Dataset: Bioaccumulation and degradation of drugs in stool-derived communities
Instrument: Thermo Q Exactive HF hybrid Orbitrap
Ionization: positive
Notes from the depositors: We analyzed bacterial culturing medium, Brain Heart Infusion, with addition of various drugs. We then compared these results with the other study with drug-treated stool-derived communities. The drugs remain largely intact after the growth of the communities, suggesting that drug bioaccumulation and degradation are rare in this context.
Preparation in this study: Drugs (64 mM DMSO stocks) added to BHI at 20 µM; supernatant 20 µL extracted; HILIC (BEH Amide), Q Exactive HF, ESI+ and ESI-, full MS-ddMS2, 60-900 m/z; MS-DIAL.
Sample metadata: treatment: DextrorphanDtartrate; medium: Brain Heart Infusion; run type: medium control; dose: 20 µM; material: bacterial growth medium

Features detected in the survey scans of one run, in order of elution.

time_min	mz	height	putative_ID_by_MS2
1.06	124.0395	3.8e7	C6H6NO2+
1.07	214.1186	1.3e7	C9H16N3O3+
1.07	246.0909	4.9e6	C9H16N3O3S+
1.08	102.1280	1.1e7	C6H16N+
1.08	140.0819	7.8e6	C6H10N3O+
1.08	215.1391	4.7e6
1.09	79.0217	7.0e7
1.09	227.1027	3.9e7	C10H15N2O4+
1.11	209.0922	8.1e6	C10H13N2O3+
1.11	150.0775	6.6e6
1.11	195.1493	5.1e6	C11H19N2O+
1.13	229.1184	4.8e6
1.15	170.0813	2.2e7	pyridoxine, C8H11NO3 [M+H]+
1.15	178.1339	1.1e7	C10H16N3+
1.16	226.1187	1.7e7	C10H16N3O3+
1.16	184.1081	1.2e7	C8H14N3O2+
1.16	181.0972	8.1e6	C9H13N2O2+
1.16	171.0765	6.7e6
1.16	123.0919	5.9e6	C7H11N2+
1.16	158.0813	4.7e6	C7H12NO3+
1.17	195.0766	2.3e7	C9H11N2O3+
1.17	212.1031	6.4e7	C9H14N3O3+
1.19	245.0956	6.1e7
1.20	282.1197	4.9e6
1.21	64.5456	9.4e6
1.22	137.1074	4.1e7	C8H13N2+
1.22	149.1074	1.0e7	C9H13N2+
1.22	123.0918	9.6e6	C7H11N2+
1.22	88.1125	7.2e6	C5H14N+
1.22	111.0919	4.6e6	C6H11N2+
1.23	258.2632	4.6e6
1.24	123.0918	9.6e6	C7H11N2+
1.24	228.1343	8.0e6	C10H18N3O3+
1.26	276.1343	4.3e7	C14H18N3O3+
1.26	259.1078	5.2e6	C14H15N2O3+
1.26	298.1162	5.0e6	C14H17N3NaO3+
1.26	301.1294	5.0e6
1.30	206.1023	1.2e7	C8H16NO5+
1.30	86.0604	9.2e6	C4H8NO+
1.30	147.0764	9.0e6
1.30	183.1128	6.7e6
1.30	258.1059	4.8e6
1.35	258.1851	1.4e9	Dextrorphan, C17H23NO [M+H]+
1.35	64.5456	1.6e7
1.35	64.5467	1.1e7
1.35	167.1179	5.8e6	C9H15N2O+
1.37	123.0918	2.9e7	C7H11N2+
1.41	227.1026	2.3e7
1.41	124.0871	1.0e7	C6H10N3+
1.41	135.0917	7.8e6
1.41	427.2552	7.6e6
1.43	234.0849	6.7e6	C9H13N3NaO3+
1.43	213.1062	7.3e6
1.44	88.1125	8.7e6	C5H14N+
1.45	109.0763	1.6e7	C6H9N2+
1.45	132.1020	1.1e7
1.45	124.0871	1.0e7
1.46	212.1030	7.0e7	C9H14N3O3+
1.46	195.0765	4.9e6	C9H11N2O3+
1.47	158.0812	3.1e7	C7H12NO3+
1.48	196.1697	1.8e7	C12H22NO+
1.48	88.1125	9.5e6	C5H14N+
1.54	88.1125	1.4e7	C5H14N+
1.54	122.0966	4.7e6	C8H12N+
1.54	184.0639	3.3e7	C5H14NO4S+
1.55	79.0217	3.7e7
1.56	245.0956	3.4e7	C10H17N2O3S+
1.56	88.1125	1.7e7	C5H14N+
1.56	124.0871	1.3e7	C6H10N3+
1.57	226.1187	1.3e7	C10H16N3O3+
1.57	132.1020	9.5e6
1.57	198.1853	7.7e6	C12H24NO+
1.59	105.0702	1.5e7	C8H9+
1.60	109.0763	1.9e7	C6H9N2+
1.61	79.0217	3.8e7
1.63	102.1281	9.1e6	C6H16N+
1.63	137.0589	6.9e6
1.64	136.0618	3.9e8	C5H6N5+
1.64	328.1868	8.7e6	C15H26N3O5+
1.65	243.1340	5.6e7
1.65	105.0702	2.9e7	C8H9+
1.65	137.0651	2.0e7
1.65	378.1885	1.1e7
1.65	485.2608	9.3e6
1.65	194.1653	7.3e6	C11H20N3+
1.65	153.1023	6.8e6	C8H13N2O+
1.66	122.0966	2.3e7	C8H12N+
1.67	137.0653	1.5e7
1.68	272.1003	1.2e7
1.69	219.0799	1.7e7	C8H15N2O3S+
1.69	132.1020	8.5e6	C6H14NO2+
1.69	186.0873	4.8e6	C7H12N3O3+
1.70	137.0458	2.0e8
1.71	164.0819	3.3e7	C8H10N3O+
1.71	206.1024	1.2e7	C8H16NO5+
1.71	404.1427	3.1e7
1.71	84.0812	4.7e6	C5H10N+
1.72	268.1041	4.6e8
1.72	102.1280	1.6e7	C6H16N+
1.72	250.1048	1.2e7
1.72	200.1031	8.8e6	C8H14N3O3+
1.72	183.0765	5.6e6
1.72	67.0252	4.8e6
1.73	269.1013	4.9e6
1.73	223.1442	4.9e6	C12H19N2O2+
1.74	114.0664	1.2e9	C4H8N3O+
1.75	95.0607	1.4e7
1.75	60.0450	5.8e6
1.75	381.1631	4.8e6
1.76	227.1251	3.0e8	C8H15N6O2+
1.76	86.0968	8.0e6	C5H12N+
1.76	228.1222	6.2e6
1.76	115.0635	1.3e7
1.76	129.1024	1.3e7	C6H13N2O+
1.76	172.1193	6.9e6
1.77	117.0853	7.6e6
1.77	114.0721	7.5e6
1.77	99.0920	6.8e6	C5H11N2+
1.78	86.0969	1.2e7	C5H12N+
1.78	105.1106	5.5e7
1.78	102.1281	1.8e7	C6H16N+
1.78	84.0812	1.1e7	C5H10N+
1.79	89.0424	4.7e6
1.80	167.0929	9.4e6	C7H11N4O+
1.81	105.1044	1.0e7
1.82	113.1638	1.6e7
1.82	167.1180	4.7e6
1.82	104.1073	2.5e9	C5H14NO [M]+
1.85	139.0867	5.5e6	C7H11N2O+
1.86	105.1108	4.2e7
1.86	409.2447	6.2e6	C20H33N4O5+
1.86	214.0897	3.9e7
1.86	88.1125	1.0e7
1.86	140.0819	9.1e6
1.87	79.0217	2.4e7
1.88	211.1191	6.8e6	C9H15N4O2+
1.88	153.1023	5.0e6	C8H13N2O+
1.88	194.1653	2.0e7	C11H20N3+
1.88	124.0871	1.4e7	C6H10N3+
1.88	602.2647	6.2e6	C29H40N5O7S+
1.90	166.0725	1.3e7
1.90	154.0724	1.5e7	C5H7N5O [M+H]+
1.90	358.2703	8.4e6
1.90	88.0761	5.5e6
1.91	79.0217	2.2e7
1.91	277.1185	1.3e7
1.91	292.1293	1.1e7	C14H18N3O4+
1.91	314.1712	7.4e6	C14H24N3O5+
1.91	156.1133	6.1e6	C7H14N3O+
1.91	340.1870	5.1e6
1.92	279.1705	1.7e7
1.93	85.1326	3.8e7
1.93	174.1126	8.8e6	C8H16NO3+
1.94	252.1538	9.0e6
1.94	121.0650	8.8e6	C8H9O+
1.94	102.1281	6.1e6	C6H16N+
1.95	229.1184	7.8e7	C10H17N2O4+
1.95	457.2297	1.7e7	C20H33N4O8+
1.95	316.1294	1.8e7
1.95	376.2233	1.4e7
1.97	255.1704	1.6e7	C13H23N2O3+
1.97	183.1129	1.4e7
1.97	126.0664	5.7e6
1.97	90.0917	4.7e6
1.98	194.1653	1.6e7	C11H20N3+
1.98	209.1286	1.1e7	C11H17N2O2+
1.99	74.0718	3.2e7
1.99	344.2546	1.5e7
1.99	211.1442	8.7e6
1.99	285.1347	4.9e6
1.99	130.0976	2.6e8
1.99	251.1503	2.6e8
1.99	112.0872	2.7e7
1.99	131.1010	1.4e7
1.99	289.1547	8.4e6	C16H21N2O3+
2.01	127.1231	1.9e7
2.02	496.2768	4.9e7	C23H38N5O7+
2.02	237.1233	5.3e6	C12H17N2O3+
2.02	139.0866	4.7e6
2.02	308.1717	1.8e7
2.03	112.0508	4.9e7
2.03	74.0605	1.7e7
2.03	342.2389	1.1e7	diprotin A, C17H31N3O4 [M+H]+
2.03	180.1495	7.5e6	C10H18N3+
2.03	356.2293	5.6e6
2.03	223.0938	4.7e6	C8H11N6O2+
2.04	245.1860	1.5e8	C12H25N2O3+
2.04	473.2763	2.8e7	C25H37N4O5+
2.06	74.0605	3.0e7
2.06	285.1347	2.4e7
2.06	889.4820	1.3e7
2.06	317.1344	8.5e6	C13H21N2O7+
2.06	265.1547	8.1e6
2.06	318.2176	7.1e6
2.06	237.1346	7.8e6	C11H17N4O2+
2.08	269.1067	1.7e7	C11H17N4O2S+
2.08	308.1717	1.5e7
2.08	242.1135	6.7e6	C10H16N3O4+
2.08	636.3393	5.5e6
2.09	279.1704	2.4e7
